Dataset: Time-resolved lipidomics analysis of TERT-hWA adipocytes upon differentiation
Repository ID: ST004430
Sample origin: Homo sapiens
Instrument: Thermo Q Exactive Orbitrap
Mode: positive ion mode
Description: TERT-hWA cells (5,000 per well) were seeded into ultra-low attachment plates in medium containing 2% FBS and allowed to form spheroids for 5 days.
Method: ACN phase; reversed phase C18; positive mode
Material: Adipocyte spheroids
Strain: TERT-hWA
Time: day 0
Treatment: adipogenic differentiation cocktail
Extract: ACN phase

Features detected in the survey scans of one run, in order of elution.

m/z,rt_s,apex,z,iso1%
786.763,14,1.6e4,-,-
268.140,16,1.1e4,-,-
305.912,16,1.1e4,-,-
307.304,19,1.0e4,-,-
264.884,22,1.2e4,-,-
583.880,24,1.1e4,-,-
360.209,27,1.5e4,-,-
634.815,27,1.2e4,-,-
285.131,27,1.2e4,-,-
318.243,32,1.3e4,-,-
365.346,32,1.3e4,-,-
541.451,32,1.3e4,-,-
462.147,38,1.8e4,-,-
537.167,38,1.7e4,-,-
348.348,38,1.5e4,-,-
282.228,38,1.1e4,-,-
387.155,38,1.1e4,-,-
326.232,40,1.1e4,-,-
386.239,51,1.3e5,-,-
328.233,51,1.3e5,-,-
275.126,51,1.3e5,-,-
271.115,51,1.2e5,-,-
298.186,51,1.2e5,-,-
267.121,51,1.2e5,-,-
257.100,51,4.6e4,-,-
317.115,54,1.6e5,-,-
295.152,54,1.6e5,-,-
281.173,54,1.4e5,-,-
284.961,54,1.1e5,-,-
327.178,54,1.0e5,-,-
260.186,54,9.7e4,-,-
268.176,54,9.7e4,-,-
306.229,54,8.2e4,-,-
313.162,54,7.7e4,-,-
355.282,54,6.5e4,-,-
335.183,54,6.4e4,-,-
260.150,54,5.8e4,-,-
367.210,54,5.5e4,-,-
257.173,56,1.4e5,-,-
337.199,56,1.2e5,-,-
311.256,56,8.4e4,-,-
295.189,56,8.1e4,-,-
307.188,56,6.3e4,-,-
251.163,59,1.3e5,-,-
298.238,59,1.1e5,-,-
284.186,59,1.0e5,-,-
351.215,59,8.4e4,-,-
302.233,59,4.7e4,-,-
253.180,62,1.2e5,-,-
277.142,62,9.9e4,-,-
272.222,62,9.5e4,-,-
258.207,62,9.5e4,-,-
309.204,62,8.4e4,-,-
281.211,62,7.3e4,-,-
265.179,62,6.7e4,-,-
321.204,62,5.6e4,-,-
328.212,62,4.9e4,-,-
284.222,62,4.1e4,-,-
300.217,64,1.6e5,-,-
294.228,64,1.5e5,-,-
340.212,64,1.5e5,-,-
393.285,64,1.2e5,-,-
851.398,64,1.2e5,-,-
289.178,64,6.4e4,-,-
529.382,67,1.4e5,-,-
473.265,67,1.2e5,-,-
322.258,67,8.5e4,-,-
540.388,67,6.6e4,-,-
297.205,67,4.9e4,-,-
266.233,70,1.4e5,-,-
294.264,70,1.2e5,-,-
269.210,70,1.1e5,-,-
316.248,70,9.9e4,-,-
398.753,70,8.4e4,-,-
255.196,70,7.8e4,-,-
295.227,70,5.2e4,-,-
298.202,70,4.2e4,-,-
326.232,70,4.1e4,-,-
310.237,70,4.0e4,-,-
314.233,73,1.1e5,-,-
456.712,73,7.9e4,-,-
342.228,73,7.5e4,-,-
308.222,73,6.0e4,-,-
406.784,73,5.7e4,-,-
364.306,73,3.3e4,-,-
271.227,73,3.2e4,-,-
446.267,75,1.6e5,-,-
352.285,75,1.5e5,-,-
340.793,75,1.1e5,-,-
338.796,75,1.0e5,-,-
334.295,75,9.7e4,-,-
289.216,75,9.2e4,-,-
270.243,75,8.5e4,-,-
451.147,75,8.5e4,-,-
307.226,75,4.7e4,-,-
326.805,75,3.8e4,-,-
332.243,75,3.5e4,-,-
280.838,78,1.4e5,-,-
476.259,78,1.3e5,-,-
257.100,78,8.8e4,-,-
